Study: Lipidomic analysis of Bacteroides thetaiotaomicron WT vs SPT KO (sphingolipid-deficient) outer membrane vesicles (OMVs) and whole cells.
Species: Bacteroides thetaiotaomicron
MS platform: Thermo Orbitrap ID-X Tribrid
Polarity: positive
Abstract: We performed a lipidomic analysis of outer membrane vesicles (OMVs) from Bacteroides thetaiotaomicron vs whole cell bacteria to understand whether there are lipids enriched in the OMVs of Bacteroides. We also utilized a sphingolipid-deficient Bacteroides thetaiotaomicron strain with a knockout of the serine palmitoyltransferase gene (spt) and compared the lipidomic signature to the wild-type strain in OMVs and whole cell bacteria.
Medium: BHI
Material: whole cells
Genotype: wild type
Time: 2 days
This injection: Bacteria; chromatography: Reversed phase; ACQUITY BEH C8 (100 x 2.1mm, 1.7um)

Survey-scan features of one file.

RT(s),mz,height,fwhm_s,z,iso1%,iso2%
25,365.222,1.5e6,2,1,16,-
25,289.223,1.0e6,2,-,-,-
26,246.181,6.3e7,2,1,13,-
26,302.207,1.0e7,2,1,15,-
26,407.232,8.1e6,2,1,18,5
26,229.155,6.0e6,2,1,12,-
26,268.163,3.6e6,2,1,11,-
26,316.223,1.4e6,2,1,15,-
26,409.248,1.0e6,2,-,-,-
26,247.178,6.7e5,2,-,-,-
26,226.952,9.6e6,2,-,-,-
26,444.930,6.9e6,2,-,-,-
26,430.914,6.8e6,2,-,-,-
26,240.967,6.0e6,2,-,-,-
26,291.185,5.6e6,2,1,11,4
26,290.145,5.4e6,2,1,11,-
26,376.942,4.1e6,2,-,-,-
26,242.926,3.8e6,2,-,-,-
26,458.945,3.4e6,2,-,-,-
26,256.941,2.0e6,1,-,-,-
26,306.119,1.2e6,2,-,-,-
26,274.158,9.1e5,2,-,-,-
26,347.211,8.7e5,2,1,14,-
26,358.133,7.1e5,2,-,-,-
27,363.206,2.0e7,2,1,16,4
27,270.156,9.6e5,2,-,-,-
27,365.106,6.4e5,2,-,-,-
27,256.821,1.5e6,1,-,-,-
27,254.824,1.1e6,1,-,-,-
27,430.697,9.1e5,1,-,-,-
27,432.694,9.0e5,1,-,-,-
27,490.653,8.6e5,1,-,-,-
27,488.655,7.9e5,1,-,-,-
27,548.611,6.7e5,1,-,-,-
27,506.626,6.5e5,1,-,-,-
27,798.417,6.2e5,1,-,-,-
27,372.738,6.1e5,1,-,-,-
27,782.443,5.8e5,1,-,-,-
27,492.650,5.7e5,1,-,-,-
27,504.630,5.5e5,1,-,-,-
27,546.614,5.4e5,1,-,-,-
27,564.585,5.3e5,1,-,-,-
27,767.577,5.2e5,1,-,-,-
27,800.414,5.2e5,1,-,-,-
27,796.420,5.1e5,1,-,-,-
27,374.735,5.0e5,1,-,-,-
29,258.181,7.4e6,2,1,13,1
29,235.119,1.8e6,2,1,11,-
29,346.197,5.5e5,3,1,15,-
30,314.207,1.9e6,3,1,15,1
31,254.161,9.9e5,4,1,12,-
32,391.201,5.2e5,2,1,17,4
33,268.104,1.2e7,2,1,11,-
34,252.109,8.8e5,2,1,12,-
35,251.150,8.4e5,2,1,13,-
35,358.234,6.2e5,2,1,16,-
36,350.132,9.6e5,2,1,15,-
36,328.150,5.6e5,2,1,13,-
38,246.206,7.2e6,2,1,16,-
38,407.269,5.3e6,2,1,17,4
38,278.233,4.6e6,2,1,10,-
38,476.307,4.0e6,2,1,19,4
38,520.333,3.1e6,2,1,23,8
38,432.280,2.7e6,2,1,17,-
38,504.265,2.6e6,2,1,30,4
38,548.291,2.6e6,2,1,21,5
38,260.222,2.5e6,2,1,13,-
38,261.123,2.1e6,1,1,9,-
38,310.212,1.9e6,1,1,18,-
38,460.239,1.8e6,2,1,22,-
38,228.196,1.4e6,2,1,10,-
38,416.213,1.2e6,2,1,21,-
38,264.217,1.2e6,2,1,11,-
38,368.218,1.1e6,2,1,20,-
38,270.192,1.1e6,2,1,11,-
38,534.312,1.0e6,1,1,21,-
38,229.155,9.8e5,2,1,14,-
38,227.079,9.7e5,1,-,-,-
38,388.254,9.7e5,2,1,29,-
38,592.317,9.5e5,1,1,29,-
38,326.207,9.1e5,2,1,25,-
38,242.100,8.3e5,2,-,-,-
38,490.286,8.3e5,1,1,17,-
38,283.105,7.1e5,2,1,12,-
38,324.130,6.4e5,1,-,-,-
38,372.187,6.2e5,2,1,15,-
38,578.338,6.2e5,1,1,19,-
38,243.053,5.9e5,1,-,-,-
38,322.213,5.6e5,1,-,-,-
38,239.149,5.3e5,2,-,-,-
38,564.359,1.8e6,2,1,26,-
38,608.385,5.3e5,2,1,29,-
161,245.128,1.0e6,7,1,15,-
161,267.110,6.1e5,8,1,15,-
165,352.162,6.4e5,4,1,17,1
185,320.280,7.9e5,4,1,19,2
185,288.253,5.2e5,5,1,16,-
188,309.227,5.8e5,7,1,15,-
196,486.327,6.6e5,2,1,22,4
197,334.295,1.1e6,3,1,18,1
